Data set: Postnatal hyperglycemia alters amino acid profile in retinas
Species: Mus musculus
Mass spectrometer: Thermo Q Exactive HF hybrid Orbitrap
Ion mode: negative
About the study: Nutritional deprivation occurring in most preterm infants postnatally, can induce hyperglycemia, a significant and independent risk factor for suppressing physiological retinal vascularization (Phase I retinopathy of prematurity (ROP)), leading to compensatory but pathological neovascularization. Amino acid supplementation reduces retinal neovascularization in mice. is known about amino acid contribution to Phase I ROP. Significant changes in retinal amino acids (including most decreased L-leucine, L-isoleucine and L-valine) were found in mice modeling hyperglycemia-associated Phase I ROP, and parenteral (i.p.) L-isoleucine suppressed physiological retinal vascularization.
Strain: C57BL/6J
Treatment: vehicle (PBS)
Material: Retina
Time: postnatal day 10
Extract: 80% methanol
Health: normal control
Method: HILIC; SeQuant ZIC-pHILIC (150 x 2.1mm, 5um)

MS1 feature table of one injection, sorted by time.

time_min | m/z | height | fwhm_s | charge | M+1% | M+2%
4.92 | 113.0060 | 1.5e4 | 51 | - | - | -
4.96 | 184.9669 | 6.4e4 | 111 | - | - | -
4.96 | 232.9240 | 2.6e4 | 74 | - | - | -
4.96 | 231.1343 | 1.1e4 | 45 | - | - | -
5.01 | 134.9719 | 2.6e4 | 130 | - | - | -
5.03 | 121.0282 | 3.1e4 | 12 | - | - | -
5.03 | 168.9983 | 1.8e4 | 21 | - | - | -
5.03 | 156.9538 | 1.8e4 | 92 | - | - | -
5.08 | 137.0344 | 6.1e4 | 25 | - | - | -
5.08 | 135.0300 | 3.3e4 | 25 | - | - | -
5.08 | 106.0601 | 3.1e4 | 8 | - | - | -
5.08 | 151.0059 | 1.3e4 | 11 | - | - | -
5.15 | 106.0205 | 4.1e4 | 12 | - | - | -
5.15 | 162.0041 | 3.1e4 | 40 | - | - | -
5.15 | 307.9565 | 1.3e4 | 17 | - | - | -
5.22 | 185.0823 | 2.6e4 | 18 | - | - | -
5.24 | 362.0661 | 4.1e4 | 14 | - | - | -
5.24 | 311.0492 | 1.5e4 | 18 | - | - | -
5.26 | 289.0414 | 1.3e4 | 18 | - | - | -
5.29 | 290.0626 | 6.5e4 | 20 | 1 | 13 | -
5.29 | 249.0487 | 2.1e4 | 17 | - | - | -
5.29 | 140.9769 | 2.0e4 | 93 | - | - | -
5.29 | 263.0436 | 1.9e4 | 20 | - | - | -
5.31 | 94.9964 | 1.7e4 | 7 | - | - | -
5.36 | 185.0821 | 1.7e4 | 20 | - | - | -
5.41 | 114.0674 | 2.6e4 | 23 | - | - | -
5.43 | 206.0095 | 9.9e4 | 18 | - | - | -
5.43 | 166.0553 | 4.4e4 | 18 | - | - | -
5.43 | 135.0300 | 2.2e4 | 13 | - | - | -
5.43 | 205.8316 | 1.4e4 | 75 | - | - | -
5.46 | 249.9997 | 6.3e4 | 18 | - | - | -
5.46 | 271.9818 | 4.2e4 | 16 | - | - | -
5.46 | 229.1438 | 3.8e4 | 28 | - | - | -
5.48 | 355.0247 | 5.0e4 | 13 | - | - | -
5.48 | 250.9949 | 2.4e4 | 17 | - | - | -
5.48 | 377.9461 | 2.2e4 | 17 | - | - | -
5.48 | 167.0138 | 1.4e4 | 18 | - | - | -
5.48 | 377.1054 | 1.3e4 | 17 | - | - | -
5.48 | 417.9601 | 1.1e4 | 14 | - | - | -
5.50 | 252.0872 | 5.0e4 | 24 | - | - | -
